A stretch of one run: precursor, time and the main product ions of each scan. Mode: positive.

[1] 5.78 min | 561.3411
263.244 10
307.258 17
308.269 9
549.330 8
558.328 18
558.839 25
559.339 16
559.375 30
559.837 16
561.344 100

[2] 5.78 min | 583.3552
227.196 7
245.227 8
307.260 20
563.355 11
580.343 25
580.424 8
580.845 13
581.346 26
581.827 9
583.357 100

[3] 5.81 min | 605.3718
263.237 7
307.263 19
308.268 7
585.382 6
602.368 20
602.859 10
603.311 7
603.402 30
603.848 9
605.368 100

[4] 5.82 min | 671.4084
133.084 18
307.260 13
308.264 10
667.402 10
668.394 31
668.901 21
669.354 13
669.408 24
669.890 17
671.410 100

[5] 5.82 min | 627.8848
263.238 13
307.263 39
624.047 12
624.365 20
625.021 17
625.364 41
625.412 12
625.865 24
626.340 12
627.883 100

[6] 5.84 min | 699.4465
81.070 11
101.059 17
137.094 8
307.261 9
605.418 10
696.404 8
697.378 16
697.436 29
697.923 8
699.441 100

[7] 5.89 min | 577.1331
133.084 13
149.023 32
193.048 22
308.272 12
313.279 12
571.344 15
574.331 20
575.323 20
575.358 22
577.138 100

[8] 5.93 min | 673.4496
133.085 6
323.255 5
453.350 4
485.336 4
669.909 5
670.404 36
670.902 33
671.408 22
671.907 5
673.453 100

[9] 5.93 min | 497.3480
133.082 2
184.072 6
307.266 3
446.784 3
494.302 8
494.802 2
495.294 5
495.332 7
495.807 3
497.344 100

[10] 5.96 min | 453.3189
95.050 4
135.119 5
237.135 6
250.188 5
307.264 11
345.218 5
437.272 4
451.241 5
451.308 10
453.320 100

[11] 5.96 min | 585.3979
89.059 3
125.097 4
157.094 4
279.237 4
323.264 5
582.344 37
582.852 29
583.356 23
583.850 4
585.396 100

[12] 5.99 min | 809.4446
307.263 11
308.268 12
323.255 12
805.531 100
805.958 15
806.528 54
806.945 10
807.468 28
807.531 39
809.446 61

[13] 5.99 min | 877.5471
89.060 6
133.085 7
293.169 5
583.301 7
873.465 8
873.546 7
874.497 13
875.527 16
875.998 5
877.552 100

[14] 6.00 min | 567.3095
81.071 7
105.069 10
133.085 5
393.224 9
423.190 6
507.296 6
564.315 9
564.357 9
565.368 22
567.314 100

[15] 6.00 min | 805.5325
215.128 11
801.438 7
801.477 7
801.998 7
802.471 7
802.505 7
802.964 11
803.477 24
803.978 8
805.528 100

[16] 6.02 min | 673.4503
307.266 5
323.266 3
467.315 8
485.322 5
653.404 4
655.393 5
670.404 9
670.901 7
671.420 9
673.447 100

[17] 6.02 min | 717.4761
215.126 5
527.349 5
697.436 4
714.403 4
714.451 4
714.928 7
715.427 11
715.460 11
715.930 5
717.474 100

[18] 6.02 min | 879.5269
133.095 5
177.124 6
215.125 8
539.311 5
583.278 5
807.493 6
875.514 9
876.523 8
877.549 53
879.527 100

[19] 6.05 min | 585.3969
113.058 2
133.083 3
227.201 2
307.269 3
309.274 2
373.268 2
582.339 3
582.404 3
583.373 9
585.398 100

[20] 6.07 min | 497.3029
89.059 15
133.086 16
184.074 33
227.202 19
228.201 28
307.260 12
494.297 48
494.801 18
495.293 25
495.334 100

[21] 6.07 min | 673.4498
133.085 4
177.113 4
307.264 3
308.266 3
483.307 2
655.396 3
670.434 2
670.898 3
671.407 5
673.451 100

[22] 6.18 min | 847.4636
227.131 9
319.221 6
545.347 7
591.233 8
685.413 7
843.494 9
844.511 19
845.016 9
845.508 10
847.469 100

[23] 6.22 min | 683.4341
155.069 2
189.113 2
307.269 3
325.274 4
500.395 2
597.327 3
680.416 4
681.397 4
681.426 4
683.433 100

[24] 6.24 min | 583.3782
133.084 3
143.086 3
245.228 2
263.243 4
307.262 2
325.273 3
580.352 4
580.844 6
581.345 9
583.381 100

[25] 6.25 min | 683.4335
177.117 3
184.069 4
246.111 3
307.268 4
500.391 3
680.426 6
680.514 3
680.932 3
681.423 11
683.432 100

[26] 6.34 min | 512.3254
89.059 9
133.087 9
177.110 9
210.114 3
327.200 3
501.335 3
509.318 10
509.820 8
510.326 4
512.326 100

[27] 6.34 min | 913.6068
89.060 2
133.085 1
177.112 1
909.653 4
910.514 1
910.657 3
911.491 1
913.607 100

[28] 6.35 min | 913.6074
89.059 1
133.087 1
307.262 1
909.657 4
910.555 1
910.659 1
911.487 1
911.624 1
913.607 100

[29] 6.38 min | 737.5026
737.502 100

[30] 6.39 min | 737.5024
734.548 1
737.502 100

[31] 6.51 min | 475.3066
89.059 14
117.089 2
133.085 8
177.113 5
289.163 2
472.293 6
472.804 2
473.345 100
475.306 49

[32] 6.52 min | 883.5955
153.095 1
321.241 1
879.513 2
879.642 3
880.498 1
880.541 2
880.643 2
881.522 1
881.582 2
883.596 100

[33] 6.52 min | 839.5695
184.074 1
651.537 1
835.499 1
835.547 1
835.629 3
836.526 1
836.627 2
837.495 4
837.861 1
839.569 100

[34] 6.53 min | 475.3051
80.054 4
89.060 14
133.088 14
155.100 6
177.111 9
199.123 4
464.318 4
472.292 10
473.347 87
475.306 100

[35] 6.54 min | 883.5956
89.059 1
227.132 1
823.430 1
879.538 1
879.608 1
879.654 2
880.645 2
880.689 1
881.520 2
883.596 100

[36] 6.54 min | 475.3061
89.059 11
124.081 3
133.084 6
166.087 3
177.113 4
325.273 5
472.295 6
472.801 7
473.343 44
475.305 100

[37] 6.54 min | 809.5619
177.115 2
805.521 6
805.617 2
806.019 2
806.504 4
806.574 1
807.015 2
807.485 4
807.541 4
809.559 100

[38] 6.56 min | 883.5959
133.088 1
215.132 1
323.254 1
879.599 1
879.644 1
880.036 1
880.539 1
880.597 1
880.656 1
883.596 100

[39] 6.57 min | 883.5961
153.092 1
173.119 1
879.039 1
879.564 2
879.640 2
879.987 1
880.643 2
881.513 1
881.565 1
883.596 100

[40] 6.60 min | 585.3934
89.061 4
133.084 6
169.195 3
177.110 3
221.141 3
525.286 2
582.893 3
583.330 3
583.390 5
585.395 100

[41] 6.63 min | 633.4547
89.059 1
133.086 2
135.115 1
175.090 1
207.061 1
239.148 1
630.407 2
631.409 2
631.507 1
633.455 100

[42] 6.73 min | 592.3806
89.059 9
133.085 10
177.113 5
221.139 4
271.264 3
377.221 3
589.429 88
589.898 10
590.432 36
592.378 100

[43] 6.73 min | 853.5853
83.083 1
89.060 1
256.166 1
433.312 1
849.582 1
849.635 2
850.495 1
850.536 1
851.529 1
853.587 100

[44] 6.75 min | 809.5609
89.061 1
215.127 1
663.440 1
805.468 1
805.509 1
805.611 1
806.017 1
807.505 1
807.549 1
809.561 100

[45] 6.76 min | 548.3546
80.056 2
85.101 3
87.045 2
89.060 12
133.085 9
177.112 7
545.402 64
545.849 4
546.403 25
548.354 100

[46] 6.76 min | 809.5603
184.073 1
213.218 1
215.127 1
805.503 1
805.529 1
805.590 1
806.530 1
807.504 1
807.997 1
809.559 100

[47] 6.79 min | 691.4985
89.060 2
177.109 2
221.138 1
687.440 3
687.941 20
688.443 16
688.950 4
689.438 2
689.477 2
691.496 100

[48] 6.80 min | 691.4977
89.058 2
133.087 2
177.111 2
687.445 4
687.942 21
688.446 13
688.942 7
689.436 2
689.465 3
691.497 100

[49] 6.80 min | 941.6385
215.125 1
307.258 1
937.684 2
938.692 1
939.515 1
939.599 1
941.637 100

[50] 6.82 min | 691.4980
123.116 1
133.084 1
177.113 1
283.254 1
687.438 3
687.940 14
688.439 10
688.945 4
689.473 1
691.496 100

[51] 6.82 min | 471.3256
89.060 19
133.084 7
143.087 5
166.090 8
177.115 6
251.046 8
363.175 5
433.235 5
469.350 7
471.330 100

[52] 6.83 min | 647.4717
89.060 6
133.086 1
173.117 1
177.112 2
643.413 2
643.913 27
644.414 17
644.918 4
645.417 3
647.471 100

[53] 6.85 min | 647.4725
89.058 4
133.086 3
199.128 1
283.263 1
643.410 3
643.916 24
644.417 14
644.919 2
645.449 2
647.470 100

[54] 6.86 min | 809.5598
805.517 1
805.616 1
806.494 1
806.605 1
807.542 1
809.560 100

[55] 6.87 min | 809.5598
805.520 1
805.607 1
806.611 1
807.451 1
807.513 1
809.559 100

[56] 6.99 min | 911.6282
87.042 1
907.597 4
907.672 2
908.504 1
908.598 3
908.672 1
909.601 2
911.627 100

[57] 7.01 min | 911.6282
907.597 7
907.668 2
908.600 4
908.676 1
909.595 2
911.627 100

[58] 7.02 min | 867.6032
89.061 1
863.566 4
863.652 2
864.581 2
864.648 1
865.565 1
867.601 100

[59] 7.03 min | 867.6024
89.059 1
863.572 3
863.653 1
864.573 3
864.640 1
865.566 1
865.597 1
867.602 100

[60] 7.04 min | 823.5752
819.536 2
819.622 1
820.558 2
820.633 1
821.562 2
821.622 1
823.575 100

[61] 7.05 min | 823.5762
819.541 2
819.618 1
820.004 1
820.548 2
820.624 1
821.553 2
823.576 100

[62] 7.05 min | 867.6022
863.572 4
863.659 1
864.575 4
865.576 2
867.602 100

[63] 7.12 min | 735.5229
731.486 2
732.495 2
733.492 1
735.523 100

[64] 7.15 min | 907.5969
85.101 1
89.059 1
309.280 2
310.284 1
625.338 1
845.632 1
903.646 1
904.654 1
907.596 100

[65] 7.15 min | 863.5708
89.058 1
133.084 2
309.279 2
371.230 1
581.319 1
801.591 1
859.592 1
860.620 1
861.534 1
863.570 100

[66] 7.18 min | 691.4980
89.061 1
687.462 1
688.468 5
688.534 1
689.476 3
691.497 100

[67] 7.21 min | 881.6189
309.277 1
310.280 1
877.553 3
877.663 1
878.490 1
878.544 2
878.671 1
879.548 2
879.655 1
881.616 100

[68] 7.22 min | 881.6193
89.058 1
133.085 1
309.276 2
877.571 2
877.675 1
878.538 2
878.670 1
879.577 1
881.617 100

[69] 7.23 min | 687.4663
133.085 4
167.110 2
177.115 4
201.111 2
309.280 3
405.209 3
669.506 3
684.421 3
685.429 3
687.463 100

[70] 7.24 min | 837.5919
309.281 1
651.547 1
833.471 1
833.520 1
833.598 1
833.642 1
834.507 1
835.505 1
835.575 1
837.591 100

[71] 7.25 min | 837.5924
89.059 1
833.519 2
833.633 1
834.504 1
834.625 1
835.531 1
837.590 100

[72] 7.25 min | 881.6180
133.090 1
215.127 1
309.280 1
877.535 2
877.657 1
878.573 1
878.672 1
879.505 1
879.588 1
881.616 100

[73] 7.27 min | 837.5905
89.060 1
133.087 1
309.284 1
833.514 2
833.632 1
834.019 1
834.522 1
835.538 1
835.572 1
837.591 100

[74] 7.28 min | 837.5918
309.282 1
653.550 1
833.474 1
833.640 1
834.489 2
835.004 1
835.495 2
835.562 1
835.611 1
837.590 100

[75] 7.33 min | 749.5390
89.060 2
133.084 1
177.114 1
232.128 1
309.276 1
745.970 1
746.480 2
746.582 1
747.499 2
749.539 100

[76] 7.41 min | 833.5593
85.102 1
89.061 1
133.086 1
183.211 1
309.281 3
310.281 1
311.279 1
551.306 1
829.515 1
833.561 100

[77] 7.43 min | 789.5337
309.279 2
310.279 1
507.278 1
785.581 1
786.575 1
787.507 1
789.534 100

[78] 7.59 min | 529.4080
89.056 1
133.087 1
177.115 2
221.139 1
311.290 2
435.938 1
526.377 18
527.327 1
527.381 5
529.408 100

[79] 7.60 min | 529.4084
85.101 1
89.058 1
133.084 1
177.110 1
311.292 1
525.855 1
526.380 16
527.382 7
529.408 100

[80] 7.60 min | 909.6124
133.085 1
309.280 1
311.296 1
437.323 1
906.660 1
907.346 1
907.552 2
907.605 1
908.060 1
909.613 100

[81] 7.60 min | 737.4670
133.083 5
309.281 9
311.293 21
312.297 12
733.508 33
733.946 5
734.507 38
734.989 12
735.501 27
737.469 100

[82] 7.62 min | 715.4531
89.060 7
297.281 3
309.278 4
311.295 22
312.294 5
682.458 3
712.443 4
712.975 10
713.473 20
715.453 100

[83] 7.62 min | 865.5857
309.273 1
311.290 1
312.300 1
581.314 1
861.553 2
862.594 1
863.010 1
863.552 6
864.045 4
865.586 100

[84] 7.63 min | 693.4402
177.110 4
311.293 16
312.297 5
689.481 15
689.929 5
690.428 10
690.486 18
690.957 13
691.475 16
693.441 100

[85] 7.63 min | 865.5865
215.126 1
283.258 1
311.292 1
861.569 2
862.561 1
862.605 1
863.044 2
863.560 4
864.053 7
865.587 100

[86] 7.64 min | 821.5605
184.070 1
309.279 3
312.301 1
537.282 2
817.541 1
818.506 3
819.023 1
819.526 11
820.026 8
821.559 100

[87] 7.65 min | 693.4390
283.263 8
309.276 6
311.291 27
312.289 6
689.485 46
689.938 11
690.490 61
690.969 14
691.481 30
693.442 100

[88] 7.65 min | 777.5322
133.088 2
215.128 2
309.276 7
311.299 2
773.474 2
774.486 3
774.984 2
775.500 20
776.002 17
777.533 100

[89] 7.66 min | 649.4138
89.063 6
117.090 5
309.276 7
311.295 26
645.447 7
646.403 9
646.464 26
646.940 8
647.446 13
649.414 100

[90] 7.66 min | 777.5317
215.128 2
309.278 3
310.280 2
773.467 2
773.510 2
774.007 2
774.514 2
775.501 25
776.001 20
777.534 100

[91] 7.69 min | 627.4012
309.279 4
311.293 13
312.296 6
425.341 5
439.353 8
623.885 3
624.031 13
624.935 4
625.422 8
627.402 100

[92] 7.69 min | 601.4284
89.057 2
309.271 2
311.294 12
311.327 2
449.333 2
598.395 12
598.897 10
599.392 5
599.443 4
601.430 100

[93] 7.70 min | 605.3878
89.060 3
144.077 2
177.112 6
309.279 2
311.297 17
312.300 3
602.432 31
602.905 4
603.426 13
605.389 100

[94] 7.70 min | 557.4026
99.115 2
203.193 2
247.168 4
311.293 10
515.375 2
554.371 17
554.872 15
555.377 9
555.876 3
557.401 100

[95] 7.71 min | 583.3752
89.061 3
188.104 2
311.295 17
312.301 7
572.886 2
580.368 3
580.896 4
581.362 3
581.394 3
583.375 100

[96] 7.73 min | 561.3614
89.058 2
133.088 3
177.111 5
311.294 15
312.296 4
550.869 4
558.399 6
559.364 6
559.407 7
561.363 100

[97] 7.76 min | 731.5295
215.128 7
309.283 5
311.294 8
312.299 3
727.446 4
727.955 18
728.450 5
728.957 5
729.469 7
731.524 100

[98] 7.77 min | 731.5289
133.086 3
309.278 7
311.293 11
312.294 6
727.448 3
727.954 22
728.449 20
728.940 6
729.463 7
731.528 100

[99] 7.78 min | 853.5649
184.076 4
309.278 4
310.267 5
311.297 5
427.353 4
849.554 17
850.540 11
851.604 62
852.049 5
853.565 100

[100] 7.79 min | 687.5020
175.133 3
215.125 3
215.142 4
309.278 4
311.297 6
683.929 8
684.079 3
684.430 7
685.454 12
687.500 100

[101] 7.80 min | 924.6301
227.200 4
228.202 1
639.352 2
921.597 2
921.662 1
922.007 3
924.630 100

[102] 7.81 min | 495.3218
89.062 6
133.090 4
221.154 4
265.173 3
311.291 7
353.254 4
449.740 4
453.331 5
493.351 7
495.323 100

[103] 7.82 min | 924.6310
227.199 6
309.275 1
312.300 1
920.618 1
921.600 2
922.005 4
922.635 1
923.089 1
924.630 100

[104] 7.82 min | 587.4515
89.060 3
183.097 1
289.269 1
425.339 1
427.351 1
558.016 1
584.419 2
584.876 1
585.401 10
587.449 100

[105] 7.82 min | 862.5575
133.088 7
227.198 12
311.294 45
312.298 34
858.627 12
859.536 13
859.619 8
860.054 12
860.572 19
862.556 100

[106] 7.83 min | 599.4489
117.093 1
156.116 1
227.197 2
311.297 1
402.810 1
411.359 1
596.381 2
597.393 17
597.703 3
599.449 100

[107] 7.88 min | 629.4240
311.292 3
319.137 1
363.163 3
571.419 5
572.424 2
626.425 7
626.520 1
627.434 5
627.895 2
629.423 100

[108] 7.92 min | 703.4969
419.225 1
703.497 100

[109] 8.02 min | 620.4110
289.941 8
331.951 9
393.970 11
455.985 8
475.994 10
477.989 10
540.007 31
558.015 11
617.932 8
620.410 100

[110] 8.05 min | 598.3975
133.087 4
144.075 2
210.117 2
232.128 5
439.746 2
587.909 5
595.917 7
596.122 2
596.408 2
598.397 100

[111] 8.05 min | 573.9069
89.059 5
177.113 5
232.129 4
338.315 3
439.254 5
565.396 9
565.895 6
571.419 100
572.357 3
573.905 8

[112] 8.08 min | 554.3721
133.084 2
210.117 2
254.143 2
417.246 2
543.385 4
543.882 2
551.391 2
551.885 3
552.397 3
554.373 100

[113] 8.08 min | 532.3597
89.062 2
117.089 2
133.087 4
177.112 5
221.138 2
227.135 2
521.370 4
521.870 2
529.402 2
532.359 100

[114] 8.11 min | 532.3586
89.060 2
117.090 5
133.088 3
175.129 3
188.106 3
232.130 4
336.256 3
341.342 2
521.369 4
532.358 100

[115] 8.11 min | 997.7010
133.086 1
309.281 1
993.698 3
993.744 5
994.558 1
994.649 2
994.706 1
994.760 1
995.675 2
997.701 100

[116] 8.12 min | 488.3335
89.059 4
102.070 3
133.086 2
155.096 3
177.109 4
177.130 2
221.137 3
351.195 4
362.221 2
488.332 100

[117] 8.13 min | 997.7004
181.122 2
215.130 2
309.282 2
550.385 2
993.639 8
993.738 4
994.670 7
995.627 4
995.700 3
997.701 100

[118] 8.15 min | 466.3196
133.085 5
138.087 4
153.089 2
175.099 4
199.145 4
247.243 3
415.254 3
459.290 3
463.359 3
466.320 100
